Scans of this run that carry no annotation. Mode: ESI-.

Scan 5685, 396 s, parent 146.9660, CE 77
# m/e	Height
61.988	999
45.993	41

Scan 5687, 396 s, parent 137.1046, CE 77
# m/e	Height
137.105	999
93.046	26

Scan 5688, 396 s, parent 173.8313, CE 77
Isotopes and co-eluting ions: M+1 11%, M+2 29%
# m/e	Height
173.832	999
61.989	368
55.993	259
167.077	254

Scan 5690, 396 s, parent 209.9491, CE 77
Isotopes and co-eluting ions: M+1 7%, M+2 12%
# m/e	Height
61.988	999
84.295	151
51.353	138
85.565	136
91.635	135
182.736	130
94.058	125

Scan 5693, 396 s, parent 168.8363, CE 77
# m/e	Height
168.836	999
142.822	14
96.027	13

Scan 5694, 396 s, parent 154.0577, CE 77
# m/e	Height
47.999	999
91.894	22
43.787	20
105.506	19

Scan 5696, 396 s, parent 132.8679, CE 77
# m/e	Height
132.868	999
42.351	28
54.397	23
112.280	22
59.023	21

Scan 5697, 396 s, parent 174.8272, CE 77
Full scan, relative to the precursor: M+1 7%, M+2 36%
# m/e	Height
174.829	999
104.893	37
44.039	36
66.088	36
54.009	35

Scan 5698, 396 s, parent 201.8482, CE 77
# m/e	Height
61.988	999
59.014	445
89.419	58
175.275	57
52.467	52
60.017	51

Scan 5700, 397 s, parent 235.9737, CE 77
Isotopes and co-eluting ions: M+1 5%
# m/e	Height
59.014	999
64.996	145
221.048	144
187.996	144
134.064	130

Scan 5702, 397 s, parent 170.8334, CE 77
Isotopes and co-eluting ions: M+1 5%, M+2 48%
# m/e	Height
170.834	999
58.354	11

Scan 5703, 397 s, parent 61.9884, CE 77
# m/e	Height
61.988	999
45.993	80

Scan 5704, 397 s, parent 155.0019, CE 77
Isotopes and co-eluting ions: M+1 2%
# m/e	Height
50.763	999
56.442	937
61.216	904
57.221	872

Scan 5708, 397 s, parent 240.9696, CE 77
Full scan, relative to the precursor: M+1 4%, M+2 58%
# m/e	Height
59.014	999
94.928	196
103.522	173
67.365	171

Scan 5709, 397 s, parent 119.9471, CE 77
# m/e	Height
61.988	999
58.943	83

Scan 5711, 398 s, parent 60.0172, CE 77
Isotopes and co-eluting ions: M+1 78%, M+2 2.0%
# m/e	Height
60.017	999

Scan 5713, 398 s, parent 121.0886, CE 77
# m/e	Height
121.089	999
55.166	25
53.569	25
96.212	24

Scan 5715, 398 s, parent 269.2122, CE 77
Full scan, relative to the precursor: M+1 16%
# m/e	Height
269.212	999
269.249	599

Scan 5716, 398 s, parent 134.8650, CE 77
# m/e	Height
134.866	999
99.926	68
95.517	24
58.637	23
105.815	22

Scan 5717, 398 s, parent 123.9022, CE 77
# m/e	Height
123.902	999
79.595	93
111.289	79
51.947	72
117.141	66

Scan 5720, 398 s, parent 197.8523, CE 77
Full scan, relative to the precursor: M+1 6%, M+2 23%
# m/e	Height
61.988	999
197.852	36
45.993	24
77.997	17
190.985	16

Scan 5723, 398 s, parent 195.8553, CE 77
# m/e	Height
61.988	999
45.994	41
195.856	26
119.818	24
103.294	24
74.830	22

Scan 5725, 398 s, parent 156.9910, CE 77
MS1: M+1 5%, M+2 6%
# m/e	Height
59.014	999
61.829	67

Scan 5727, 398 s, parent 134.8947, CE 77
# m/e	Height
134.895	999
99.926	89
129.544	52
84.770	44

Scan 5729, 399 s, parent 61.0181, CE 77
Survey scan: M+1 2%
# m/e	Height
61.018	999

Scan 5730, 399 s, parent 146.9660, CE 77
# m/e	Height
61.988	999
45.994	36

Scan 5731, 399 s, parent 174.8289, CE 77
# m/e	Height
174.828	999
50.007	34
136.977	34
149.135	30

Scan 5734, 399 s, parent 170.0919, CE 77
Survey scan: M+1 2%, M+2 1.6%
# m/e	Height
153.066	999
170.093	735
72.009	481
140.704	221
40.856	212
126.632	189

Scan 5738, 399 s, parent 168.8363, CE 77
# m/e	Height
168.836	999
57.203	18
48.826	18
72.221	16
123.499	15
123.105	14

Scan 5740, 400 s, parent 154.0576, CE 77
# m/e	Height
47.999	999
154.058	35
42.913	23
41.005	22

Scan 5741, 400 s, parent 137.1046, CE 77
# m/e	Height
137.105	999
91.307	32
45.753	26
40.156	24
46.514	22

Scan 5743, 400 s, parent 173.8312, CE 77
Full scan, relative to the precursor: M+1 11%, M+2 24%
# m/e	Height
173.831	999
61.989	612
54.908	330
82.115	326

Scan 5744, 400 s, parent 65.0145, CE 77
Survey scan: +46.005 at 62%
# m/e	Height
65.015	999
59.741	64

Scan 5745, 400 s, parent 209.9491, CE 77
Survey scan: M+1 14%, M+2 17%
# m/e	Height
61.988	999
209.950	144
137.724	130
86.216	114
70.518	112
56.756	111

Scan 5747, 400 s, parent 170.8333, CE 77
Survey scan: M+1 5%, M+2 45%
# m/e	Height
170.833	999
73.192	17
69.425	11
73.657	11
51.881	10
51.724	10

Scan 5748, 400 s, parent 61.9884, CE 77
# m/e	Height
61.988	999
45.993	82

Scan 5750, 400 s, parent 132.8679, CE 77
# m/e	Height
132.868	999
68.527	27

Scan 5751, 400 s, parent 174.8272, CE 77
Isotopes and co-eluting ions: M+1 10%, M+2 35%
# m/e	Height
174.828	999
57.533	59
59.230	57
95.845	56
158.567	55
77.455	55
172.681	54
152.680	53
41.172	52
90.425	48

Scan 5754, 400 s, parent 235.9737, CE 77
# m/e	Height
59.014	999
163.288	170
142.314	142
94.904	132

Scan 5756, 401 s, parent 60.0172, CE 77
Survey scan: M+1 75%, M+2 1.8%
# m/e	Height
60.017	999

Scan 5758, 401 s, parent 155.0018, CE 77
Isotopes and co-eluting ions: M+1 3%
# m/e	Height
102.294	999
86.787	781
78.685	751

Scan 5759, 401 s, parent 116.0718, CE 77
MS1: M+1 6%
# m/e	Height
116.072	999
49.157	81

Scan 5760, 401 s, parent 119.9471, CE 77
# m/e	Height
61.988	999
44.205	76
79.555	72
60.873	68

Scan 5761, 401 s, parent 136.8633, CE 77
# m/e	Height
136.863	999
69.919	68

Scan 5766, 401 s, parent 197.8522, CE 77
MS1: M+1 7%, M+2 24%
# m/e	Height
61.988	999
45.994	37
67.035	28
89.435	25
95.803	25

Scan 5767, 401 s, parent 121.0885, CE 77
# m/e	Height
121.089	999
48.614	15
53.419	14
56.977	13
87.597	12
117.828	12
46.823	11

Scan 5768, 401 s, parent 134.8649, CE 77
# m/e	Height
134.866	999
99.926	56
104.976	26
46.922	23

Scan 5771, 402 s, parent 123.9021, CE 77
# m/e	Height
123.902	999
95.664	82
52.432	76
54.053	73
115.217	72
46.505	64

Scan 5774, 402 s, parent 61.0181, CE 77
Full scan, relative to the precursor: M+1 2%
# m/e	Height
61.018	999

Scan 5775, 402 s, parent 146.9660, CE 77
# m/e	Height
61.988	999
45.994	48

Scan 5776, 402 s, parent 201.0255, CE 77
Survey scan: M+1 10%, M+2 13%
# m/e	Height
59.014	999
157.037	79
61.989	67
201.026	65
49.072	18

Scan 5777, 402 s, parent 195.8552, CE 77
# m/e	Height
61.988	999
186.897	32
147.919	26
84.002	26

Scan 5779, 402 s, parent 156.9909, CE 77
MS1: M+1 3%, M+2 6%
# m/e	Height
59.014	999
117.022	57
87.006	54

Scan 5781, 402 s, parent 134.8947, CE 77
# m/e	Height
134.895	999
99.926	93
64.064	52

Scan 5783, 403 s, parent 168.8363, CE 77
# m/e	Height
168.836	999
59.182	23
47.693	23
71.153	22
67.695	20
40.253	19

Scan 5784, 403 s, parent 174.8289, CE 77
# m/e	Height
174.829	999
59.054	66
87.297	60
60.310	52
41.102	51

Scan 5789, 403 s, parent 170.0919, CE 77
# m/e	Height
153.065	999
170.092	651
72.009	309
70.901	200

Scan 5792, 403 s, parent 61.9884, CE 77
# m/e	Height
61.988	999
45.993	62

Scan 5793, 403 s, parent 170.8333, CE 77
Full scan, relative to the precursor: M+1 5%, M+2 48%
# m/e	Height
170.833	999
138.976	23
55.369	23
92.221	21
130.647	21
75.218	21
148.406	20

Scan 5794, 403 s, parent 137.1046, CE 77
# m/e	Height
137.105	999
65.007	27

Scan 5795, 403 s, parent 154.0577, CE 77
# m/e	Height
47.999	999
103.151	38
58.905	37
59.185	36
67.513	33
132.029	32
94.624	32

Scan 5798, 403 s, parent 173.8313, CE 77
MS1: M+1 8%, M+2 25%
# m/e	Height
173.831	999
47.111	492
71.659	448
67.679	444
73.005	441
75.275	428

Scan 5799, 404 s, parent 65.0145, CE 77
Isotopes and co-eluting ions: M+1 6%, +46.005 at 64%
# m/e	Height
65.015	999
40.765	64

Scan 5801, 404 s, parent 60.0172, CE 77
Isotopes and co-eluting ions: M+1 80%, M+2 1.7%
# m/e	Height
60.017	999

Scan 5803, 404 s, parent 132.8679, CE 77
# m/e	Height
132.868	999
87.054	21
96.086	21

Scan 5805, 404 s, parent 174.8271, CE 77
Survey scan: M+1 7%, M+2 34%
# m/e	Height
174.829	999
54.211	58
119.437	53
97.394	49

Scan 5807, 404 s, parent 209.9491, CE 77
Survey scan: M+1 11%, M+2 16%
# m/e	Height
61.988	999
209.950	170
67.409	97
203.427	95
197.752	93
47.689	91
136.648	86

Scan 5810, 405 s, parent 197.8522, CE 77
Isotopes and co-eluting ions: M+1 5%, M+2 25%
# m/e	Height
61.988	999
116.072	40
45.993	38
54.935	29

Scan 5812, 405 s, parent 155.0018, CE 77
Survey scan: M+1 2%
# m/e	Height
105.750	999
81.113	960
111.187	906
43.714	847
81.555	831
46.022	810
48.963	780

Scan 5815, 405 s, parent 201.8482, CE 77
# m/e	Height
61.988	999
59.014	863
95.865	125
73.100	114
57.084	112

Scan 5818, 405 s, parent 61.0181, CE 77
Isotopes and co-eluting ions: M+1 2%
# m/e	Height
61.018	999

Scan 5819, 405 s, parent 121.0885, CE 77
# m/e	Height
121.089	999
121.030	22
121.111	11
121.125	8

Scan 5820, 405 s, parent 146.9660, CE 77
# m/e	Height
61.988	999
45.994	44

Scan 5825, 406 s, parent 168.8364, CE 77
# m/e	Height
168.836	999
149.612	29

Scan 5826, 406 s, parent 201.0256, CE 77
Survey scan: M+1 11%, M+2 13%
# m/e	Height
59.014	999
157.036	49
201.025	44
61.989	31
47.997	27

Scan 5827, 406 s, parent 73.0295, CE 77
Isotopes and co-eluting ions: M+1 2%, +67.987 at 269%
# m/e	Height
73.030	999

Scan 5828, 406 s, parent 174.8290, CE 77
# m/e	Height
174.829	999
56.374	70
59.462	68
76.901	66
54.824	62
70.450	62
64.281	60

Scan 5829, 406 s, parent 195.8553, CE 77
# m/e	Height
61.988	999
49.470	50
54.257	47
159.985	45
96.195	45
93.422	43
86.078	43
124.466	42
64.413	39

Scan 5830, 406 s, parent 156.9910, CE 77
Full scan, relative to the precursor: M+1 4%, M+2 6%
# m/e	Height
59.014	999
53.773	69
116.411	68
55.257	63
58.298	63
52.371	60

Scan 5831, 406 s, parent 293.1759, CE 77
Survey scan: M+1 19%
# m/e	Height
221.155	999
236.105	640
220.147	529
192.116	88
108.958	75
219.272	63
136.075	60

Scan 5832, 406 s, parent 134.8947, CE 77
# m/e	Height
134.895	999
99.926	152
100.909	30
46.957	29

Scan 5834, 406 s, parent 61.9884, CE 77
# m/e	Height
61.988	999
45.994	64

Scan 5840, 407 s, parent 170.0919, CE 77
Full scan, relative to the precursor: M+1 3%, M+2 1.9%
# m/e	Height
153.066	999
170.093	875
72.009	599
134.156	285
46.992	278

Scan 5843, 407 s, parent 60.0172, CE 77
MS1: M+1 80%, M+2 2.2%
# m/e	Height
60.017	999

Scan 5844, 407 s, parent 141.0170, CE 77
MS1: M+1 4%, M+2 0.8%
# m/e	Height
59.014	999
60.063	11
113.071	10
106.098	10

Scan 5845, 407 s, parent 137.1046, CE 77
# m/e	Height
137.105	999
99.926	49
93.045	25

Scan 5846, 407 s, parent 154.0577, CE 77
# m/e	Height
47.999	999
54.061	40
60.388	34
44.392	33

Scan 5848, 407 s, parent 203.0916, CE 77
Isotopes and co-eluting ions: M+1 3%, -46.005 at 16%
# m/e	Height
121.088	999
59.014	338
59.011	83
163.886	70

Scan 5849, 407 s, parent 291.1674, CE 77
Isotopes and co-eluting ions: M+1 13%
# m/e	Height
77.033	999
116.063	986
116.512	957
250.561	914

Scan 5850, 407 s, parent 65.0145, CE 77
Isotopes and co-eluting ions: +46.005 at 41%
# m/e	Height
65.015	999
46.261	64

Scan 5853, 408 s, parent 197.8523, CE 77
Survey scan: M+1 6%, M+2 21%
# m/e	Height
61.988	999
116.072	135
66.400	46
118.268	42
87.004	39
86.146	36

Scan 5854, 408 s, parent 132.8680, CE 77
# m/e	Height
132.868	999
129.768	31
71.044	28
97.383	28
106.547	25

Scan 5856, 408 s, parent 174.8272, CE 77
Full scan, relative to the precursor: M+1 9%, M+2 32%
# m/e	Height
174.829	999
137.733	90
69.115	85
56.508	83
124.168	80

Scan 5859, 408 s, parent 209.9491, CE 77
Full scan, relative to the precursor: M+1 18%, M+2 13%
# m/e	Height
61.988	999
209.949	276
70.440	117
124.746	107
112.626	100
148.126	97

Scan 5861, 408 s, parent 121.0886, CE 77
# m/e	Height
121.089	999
121.030	14
121.065	9
121.125	5

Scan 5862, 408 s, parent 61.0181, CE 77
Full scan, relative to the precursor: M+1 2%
# m/e	Height
61.018	999

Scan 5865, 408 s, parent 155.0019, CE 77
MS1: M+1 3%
# m/e	Height
58.065	999
70.379	952
78.669	946
55.066	935
42.826	902
67.538	896
74.455	867

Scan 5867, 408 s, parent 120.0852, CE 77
# m/e	Height
120.085	999
61.988	815
71.693	59
83.067	56
94.666	56

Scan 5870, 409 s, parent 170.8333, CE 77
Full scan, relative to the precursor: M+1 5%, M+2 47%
# m/e	Height
170.833	999
56.159	19
96.430	18
80.673	17
58.677	17
60.141	17

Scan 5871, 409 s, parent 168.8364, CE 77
# m/e	Height
168.837	999
118.612	59
87.764	45
46.683	43

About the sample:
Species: Escherichia coli
MS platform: Thermo Orbitrap Exploris 240
Run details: time: 4 h; dose: 4x MIC; material: bacterial cell pellet; strain: clinical isolate
Project: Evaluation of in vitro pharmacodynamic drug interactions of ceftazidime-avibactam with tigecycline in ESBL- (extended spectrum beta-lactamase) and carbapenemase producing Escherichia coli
